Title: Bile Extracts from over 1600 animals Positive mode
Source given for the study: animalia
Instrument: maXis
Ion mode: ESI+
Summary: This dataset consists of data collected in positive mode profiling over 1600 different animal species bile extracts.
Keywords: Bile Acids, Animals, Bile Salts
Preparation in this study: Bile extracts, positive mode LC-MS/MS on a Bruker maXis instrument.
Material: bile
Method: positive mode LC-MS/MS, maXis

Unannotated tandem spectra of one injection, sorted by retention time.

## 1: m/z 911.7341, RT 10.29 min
146.9706|3.0
158.9650|7.2
216.9203|5.4
226.9515|8.4
335.2168|21.3
336.2257|7.0
492.2607|13.5
493.2651|3.6
529.3898|3.3
629.4160|4.1
629.4717|6.9
629.4984|7.7
630.5006|4.3
655.4580|5.4
655.4967|3.3
656.4958|5.2
657.5098|4.0
854.5868|3.1
908.6976|4.4
909.6721|7.0
909.7893|4.1
911.7377|100.0

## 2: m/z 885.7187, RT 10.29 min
158.9559|7.7
216.9223|19.1
225.0981|9.0
226.9524|47.8
270.9785|27.8
290.1644|8.4
290.2120|7.1
333.1981|15.8
335.2192|34.6
406.9549|8.0
492.2720|50.7
493.2474|8.7
493.2816|9.5
550.2230|8.6
618.2130|9.1
620.2299|8.3
628.2527|15.9
629.4028|9.3
629.4735|30.9
631.4871|8.0
883.7018|31.3
885.7182|100.0

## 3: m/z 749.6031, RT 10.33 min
135.0037|5.3
184.0712|12.0
216.9272|5.4
226.9535|14.9
270.9677|7.5
381.1612|4.6
381.2580|95.9
382.1987|4.2
382.2626|16.2
383.2192|5.0
383.2541|9.1
492.2073|4.6
492.2645|19.0
493.2836|5.0
617.5021|8.0
747.5877|4.5
749.6020|100.0

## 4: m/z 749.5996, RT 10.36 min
184.0736|6.8
226.9496|5.6
270.9735|6.1
381.2600|100.0
382.2598|20.7
492.2707|13.8
617.4819|8.0
749.6031|68.8

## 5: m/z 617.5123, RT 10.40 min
176.0652|5.0
195.0918|9.6
206.8643|5.7
216.9248|10.5
218.9218|5.9
226.9329|6.1
249.1174|10.7
287.9003|5.1
294.9320|9.1
444.3424|5.6
485.3151|5.4
492.1563|6.4
492.2698|100.0
493.2721|28.4
494.2647|16.8

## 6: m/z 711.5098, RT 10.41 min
158.9643|5.7
199.0919|6.5
200.9379|5.6
216.1790|6.7
226.9469|9.1
327.2107|8.0
339.2561|5.7
341.2101|39.2
343.2252|5.8
470.2779|6.4
492.2732|27.3
493.2817|9.3
494.2464|7.3
494.2921|9.1
508.2365|12.1
643.3484|5.9
643.3795|10.6
643.5250|100.0
644.5311|50.9
645.5250|8.4
708.5836|7.5
709.5461|10.5

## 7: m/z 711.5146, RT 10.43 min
135.0043|5.5
158.9630|7.6
226.9499|7.3
289.9178|4.9
311.9183|4.5
327.2276|8.0
341.2069|28.7
342.2098|10.8
347.1817|6.0
347.2151|6.8
492.2207|6.0
492.2647|22.8
493.2733|10.2
508.2617|15.5
643.3761|4.9
643.5286|100.0
644.4265|6.8
644.5298|47.5
645.5385|14.7
709.5411|6.9
711.5215|7.0

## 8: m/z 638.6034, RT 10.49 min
226.9471|4.6
283.2614|95.0
284.2598|19.5
301.1332|5.5
311.2896|100.0
312.2916|19.4
470.2835|6.1
492.2516|5.2
638.6072|13.0

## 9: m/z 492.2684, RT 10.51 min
492.0963|0.9
492.2686|100.0
492.3617|0.6

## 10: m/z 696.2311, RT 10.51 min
226.9501|4.7
492.2693|100.0
493.2677|31.0
494.2686|18.5
495.2873|4.3
628.2433|8.2

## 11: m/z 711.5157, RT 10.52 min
216.9212|5.5
340.2953|4.6
341.2050|12.1
344.2211|4.5
347.1446|4.9
347.2214|8.9
369.2954|5.1
404.1493|4.1
492.2656|26.5
493.2922|7.2
505.2216|4.4
508.2600|13.9
509.2639|5.4
628.2236|4.1
643.4576|13.3
643.5274|100.0
644.4468|4.4
644.5242|25.1
645.5596|9.0
649.5349|4.4
708.5480|6.2

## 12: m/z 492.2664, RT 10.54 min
134.9987|0.5
218.9227|0.5
466.2808|0.6
490.2389|0.8
492.2667|100.0

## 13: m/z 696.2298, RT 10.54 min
226.9535|5.4
492.2686|100.0
493.2677|41.2
494.1995|4.7
494.2769|18.7
628.2346|9.5
629.2505|5.4

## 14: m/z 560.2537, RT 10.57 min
492.2686|100.0
493.2710|30.2
494.2813|20.7
495.2857|6.1

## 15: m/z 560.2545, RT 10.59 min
492.2676|100.0
493.2719|28.7
494.2782|16.6

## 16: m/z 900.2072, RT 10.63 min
115.0557|6.6
158.9672|15.5
175.0238|8.0
216.9220|19.7
218.9217|8.5
226.9418|21.9
270.9662|10.0
492.1359|6.6
492.1985|17.8
492.2679|100.0
493.2403|17.5
493.2806|22.7
494.2912|17.2
495.2480|9.1
560.2466|10.8
628.1429|8.2
628.1772|6.8
628.2439|50.2
629.2075|9.7
630.2667|12.7
765.5757|6.7
897.7183|14.7

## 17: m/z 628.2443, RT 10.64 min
492.2689|100.0
493.2764|29.2
494.2860|18.9
495.2816|6.1

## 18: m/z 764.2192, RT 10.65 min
184.0699|13.4
226.9453|6.3
365.2221|8.7
379.2434|6.3
395.2350|7.7
397.2555|16.1
492.2680|100.0
493.2735|27.2
494.2145|4.9
494.2760|15.3
495.2825|5.6
560.2798|4.2
628.2434|12.6
629.2560|5.6
733.5854|4.2
761.5880|4.4

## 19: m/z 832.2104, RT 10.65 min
216.9232|5.2
226.9504|11.4
492.2702|100.0
493.2704|32.5
494.2307|4.2
494.2826|13.0
560.2517|7.3
628.2475|32.0
629.2631|8.7
630.2342|4.9
829.6956|4.1

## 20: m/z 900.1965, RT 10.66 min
135.0031|7.2
158.9640|11.0
226.9500|25.1
270.9695|7.6
352.8778|5.7
414.2810|6.5
430.9086|6.7
492.1872|8.1
492.2687|100.0
493.1929|7.2
493.2230|6.5
493.2758|29.1
494.2883|19.5
495.2797|4.9
560.2441|4.9
561.2564|9.2
628.1584|9.3
628.2408|58.3
629.2413|14.5
630.2462|19.5
767.6104|4.9
897.7438|5.2

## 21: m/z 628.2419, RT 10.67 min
492.2696|100.0
493.2723|26.5
494.2803|19.1
495.2894|4.3

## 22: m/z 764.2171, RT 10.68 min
184.0686|16.1
226.9572|4.3
365.2329|5.3
393.2669|7.5
395.2249|7.8
395.2568|4.4
397.2503|16.6
492.1867|11.1
492.2698|100.0
493.2762|25.8
494.2809|19.0
628.2106|10.1
628.2462|12.5
629.2267|4.9
761.6134|5.9

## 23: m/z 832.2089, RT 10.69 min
146.9799|4.3
158.9571|4.5
226.9515|12.9
492.1508|7.1
492.2676|100.0
493.2056|6.9
493.2712|17.1
494.2779|11.5
495.2748|5.3
560.2468|4.4
628.2228|20.5
628.2452|22.1
629.2458|6.7
630.2227|4.9
630.2613|7.8
765.5834|4.1
773.5112|4.5
829.6793|5.3

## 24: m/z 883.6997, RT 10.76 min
125.0941|6.5
135.0027|12.3
158.9636|6.8
226.9498|14.5
267.1504|6.5
270.9764|33.2
303.1979|6.5
333.2069|30.4
334.1802|6.6
334.2025|9.5
492.2653|10.3
587.5009|10.7
601.5015|6.2
602.5014|6.2
627.4172|7.0
627.4624|23.5
813.6186|6.5
816.6276|6.8
880.6893|10.9
881.5245|6.5
881.6364|7.1
883.7098|100.0

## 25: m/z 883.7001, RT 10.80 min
158.9640|11.9
216.9242|9.9
226.9483|15.3
270.9741|18.6
305.2273|5.2
333.1954|21.8
334.2045|11.4
338.9704|7.9
437.1879|6.8
470.4701|7.0
492.2759|14.3
493.2661|10.4
494.2676|6.3
601.5022|6.2
610.1479|5.5
615.4269|7.0
627.4525|13.6
628.4587|10.9
880.6445|8.8
880.7415|5.7
881.7030|15.8
883.7021|100.0

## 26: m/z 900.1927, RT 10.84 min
158.9613|8.4
226.9491|16.8
335.2231|6.4
349.2359|7.7
356.0562|7.6
421.8848|5.2
492.1217|8.0
492.1777|9.7
492.2664|100.0
493.2643|38.1
494.2720|20.4
495.2957|7.1
560.2755|13.0
628.1530|6.0
628.2422|54.5
629.2431|18.1
630.2447|15.6
630.2885|8.6
696.2654|5.8
897.5757|6.2
897.6854|8.4
898.6198|6.8

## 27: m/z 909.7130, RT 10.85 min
109.1059|6.9
158.9610|6.4
216.9101|6.9
226.9524|29.0
294.9240|7.4
313.0811|5.6
333.1509|8.1
333.2049|29.5
362.9242|19.4
430.9028|7.8
492.2590|19.6
493.2543|6.6
498.8738|6.6
627.4486|11.7
628.2375|5.5
653.4555|8.5
783.5774|7.3
840.6517|5.6
882.7135|8.3
907.5837|7.0
907.6769|7.8
909.7136|100.0

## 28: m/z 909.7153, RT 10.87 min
158.9626|14.6
177.1252|5.9
225.0645|6.2
226.9208|9.1
226.9520|33.5
327.2268|6.0
330.1848|5.5
333.1961|27.5
334.2140|8.8
349.2318|6.4
362.9235|13.7
430.9033|9.9
492.2176|7.2
492.2752|14.4
494.2786|5.8
495.2975|5.7
627.4554|9.5
629.4703|8.4
653.4764|12.0
906.5944|7.9
907.6922|8.0
909.7132|100.0

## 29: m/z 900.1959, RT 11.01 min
158.9681|8.6
226.9498|28.3
236.0704|5.5
351.2409|6.9
405.9709|5.4
414.2531|6.1
492.2682|100.0
493.1788|8.5
493.2670|36.9
494.2868|29.3
560.2471|9.9
628.2446|73.8
629.2415|21.8
630.2163|5.7
630.2454|8.3
743.4949|5.5
832.2126|5.6
832.5017|5.8
897.5806|7.3
897.7035|17.7
898.5789|5.8
898.6209|7.0

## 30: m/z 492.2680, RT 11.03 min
120.0016|1.2
135.0027|0.5
474.2567|0.5
490.2595|0.6
492.2667|100.0

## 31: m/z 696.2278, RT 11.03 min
492.1685|5.8
492.2669|100.0
493.2705|25.8
494.2780|22.3
495.2701|4.1
628.2480|10.0

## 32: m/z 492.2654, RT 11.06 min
135.0022|0.7
474.2562|0.6
490.2542|0.5
492.2666|100.0

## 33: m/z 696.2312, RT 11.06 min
492.2691|100.0
493.1944|4.1
493.2692|32.3
494.2870|14.5
628.2427|6.6
630.5804|5.8

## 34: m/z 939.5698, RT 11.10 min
146.9833|4.7
158.9523|7.3
226.9338|6.8
492.1220|4.8
492.2667|100.0
493.1646|4.4
493.2358|14.7
493.2708|16.9
494.2500|8.1
628.2350|4.2
749.4987|6.8
868.6580|5.4
869.6898|6.8
935.6685|4.3

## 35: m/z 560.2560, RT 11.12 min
492.2657|100.0
493.2705|34.4
494.2764|17.5
495.2843|4.4

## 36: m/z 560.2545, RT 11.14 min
492.1635|5.0
492.2678|100.0
493.2690|33.2
494.2794|18.7

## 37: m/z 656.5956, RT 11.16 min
135.0024|9.2
158.9672|4.7
298.2736|3.9
312.3011|4.6
492.2584|13.8
656.5916|100.0

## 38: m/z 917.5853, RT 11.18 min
146.9792|5.0
226.9449|7.3
470.1307|4.1
470.2832|100.0
471.2883|31.1
472.2999|10.3
492.2650|6.5
723.4551|4.1
850.6774|6.0
913.7457|4.9
915.7202|7.9
915.7844|8.0

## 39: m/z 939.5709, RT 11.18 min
487.2879|4.0
489.1387|4.2
492.2695|100.0
493.1295|5.4
493.2662|41.8
494.2819|10.2
495.2756|5.1
868.6957|6.1
869.6996|7.2
937.7354|6.9

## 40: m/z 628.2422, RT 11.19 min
492.2661|100.0
493.2693|34.2
494.2857|19.6
495.2857|4.4

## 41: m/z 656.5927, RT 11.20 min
135.0032|3.6
267.1332|3.9
413.3551|3.7
492.2473|7.5
493.2803|4.0
522.2596|4.8
656.5992|100.0

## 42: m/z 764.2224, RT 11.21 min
184.0740|16.7
397.2336|4.0
492.2669|100.0
493.2726|29.3
494.2738|13.5
495.2836|4.1
628.2282|9.5
629.2506|8.1

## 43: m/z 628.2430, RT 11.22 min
492.2682|100.0
493.2734|33.0
494.2820|18.2

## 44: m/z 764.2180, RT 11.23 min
132.9857|4.6
184.0730|20.4
492.2709|100.0
493.1461|4.7
493.2718|32.7
494.2264|5.7
494.2677|12.5
628.2527|22.3
629.2316|7.2

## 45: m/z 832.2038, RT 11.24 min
134.0227|4.5
146.9810|4.5
226.9495|9.3
362.9267|4.2
490.2422|4.5
492.1743|12.0
492.2678|100.0
493.1977|4.5
493.2771|21.6
494.2771|17.7
495.2771|4.4
560.2623|4.4
628.1771|4.7
628.2471|33.3
629.2104|6.5
629.2524|6.2
630.2670|4.3
646.4199|4.2
649.5115|6.4
763.6263|4.9

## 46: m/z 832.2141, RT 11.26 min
111.0804|5.1
146.9921|5.5
226.9579|6.9
314.9960|4.0
492.0727|6.2
492.1086|5.7
492.2665|100.0
493.2778|20.3
494.2910|13.7
495.2718|8.6
560.2570|8.6
628.1885|7.7
628.2470|20.1
629.1207|4.7
629.2316|6.0
649.5051|6.0
829.6271|4.8

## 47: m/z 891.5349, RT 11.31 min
134.9964|5.3
158.9634|62.4
226.9511|100.0
492.2734|10.1
628.2381|5.1
887.7250|6.7
888.6873|4.7
888.7437|7.8
889.5867|4.2
889.6655|6.5
889.7512|5.0

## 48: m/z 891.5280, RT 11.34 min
107.0840|4.7
158.9608|100.0
159.9412|4.8
162.0107|5.9
226.9498|86.5
227.9566|9.2
492.2570|13.3
493.2715|5.7
494.2533|4.2
687.5497|4.3
823.5933|6.3
887.6725|5.0
888.5587|5.3
888.6683|8.4
888.7205|4.6
889.6786|7.2
889.7519|6.6

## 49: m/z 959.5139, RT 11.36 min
158.9637|28.1
226.9510|100.0
294.9382|16.1
492.2603|14.2
493.2664|6.9
822.6069|4.3
957.7473|5.9

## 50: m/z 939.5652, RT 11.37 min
226.9575|4.2
492.1345|5.5
492.2656|100.0
493.2749|19.7
494.2782|13.6
808.5276|4.1
869.7292|5.9
870.7396|4.3

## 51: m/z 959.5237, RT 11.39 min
158.9621|20.6
226.9510|100.0
294.9379|14.1
492.2724|18.3
493.2663|8.0
957.7566|8.0

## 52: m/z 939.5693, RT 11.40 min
226.9551|11.0
492.1448|5.2
492.2706|100.0
493.2695|29.8
494.2863|9.9
869.5472|4.3
869.6895|9.2
873.7092|4.3

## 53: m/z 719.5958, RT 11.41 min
121.1014|5.5
195.1014|15.9
207.2116|6.2
226.9532|7.3
349.1972|24.1
349.2343|80.3
350.2405|18.1
351.1615|6.8
351.2010|15.2
351.2480|99.1
352.2488|38.7
353.2240|5.3
486.2205|5.9
492.2540|6.1
493.2721|8.4
716.6310|5.6
717.4028|6.3
717.4595|12.9
717.5744|47.7
719.5890|100.0

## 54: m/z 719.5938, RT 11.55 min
351.2488|100.0
352.2539|20.7
719.5908|66.6

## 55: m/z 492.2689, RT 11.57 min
120.0064|0.6
135.0032|0.6
492.2682|100.0

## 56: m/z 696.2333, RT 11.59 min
492.2682|100.0
493.2164|7.2
493.2724|26.7
494.2360|4.7
494.2747|13.3
495.2987|5.3

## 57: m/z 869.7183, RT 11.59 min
198.9679|3.5
226.9182|4.3
301.1417|3.2
302.2115|3.3
313.2660|4.4
319.2236|11.8
326.9717|4.9
492.2636|7.4
493.2713|7.6
494.2651|4.7
550.5061|3.5
573.5167|4.4
574.5020|3.2
613.4396|11.4
613.4838|10.3
614.4771|5.4
615.4803|3.7
719.5950|3.6
735.5004|7.0
736.5800|3.7
867.7122|5.1
869.7177|100.0

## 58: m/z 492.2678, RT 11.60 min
119.9988|0.6
492.2676|100.0

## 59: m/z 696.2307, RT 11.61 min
492.2668|100.0
493.2702|22.0
494.2868|17.0
628.2405|6.9

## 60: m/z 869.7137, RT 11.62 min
226.9558|6.7
270.9583|4.8
291.1725|4.5
301.2264|4.5
319.1697|6.8
319.2219|7.3
320.2238|6.9
321.2546|5.0
322.2424|5.8
337.2320|4.5
492.2659|13.2
494.2806|6.3
573.4523|3.9
573.4976|4.0
613.3546|4.1
613.4869|14.8
614.4975|5.2
670.6225|3.9
736.5848|3.9
867.6576|4.7
867.7535|5.4
869.7238|100.0

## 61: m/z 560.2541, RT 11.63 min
492.2680|100.0
493.2695|23.0
494.2839|14.4

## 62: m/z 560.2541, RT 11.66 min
492.2668|100.0
493.2691|25.5
494.2830|14.2

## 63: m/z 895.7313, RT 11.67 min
134.9984|4.2
158.9686|5.9
226.9513|10.4
301.2021|5.8
319.2343|11.0
320.2148|4.3
323.2204|6.6
430.2696|4.8
492.2699|32.5
493.2254|4.3
493.2870|9.1
494.2874|6.2
577.5304|6.5
613.4562|5.4
614.4827|8.1
615.5252|4.2
628.2350|11.5
639.4993|7.4
640.4994|8.9
824.5316|4.2
893.7458|6.4
895.7316|100.0
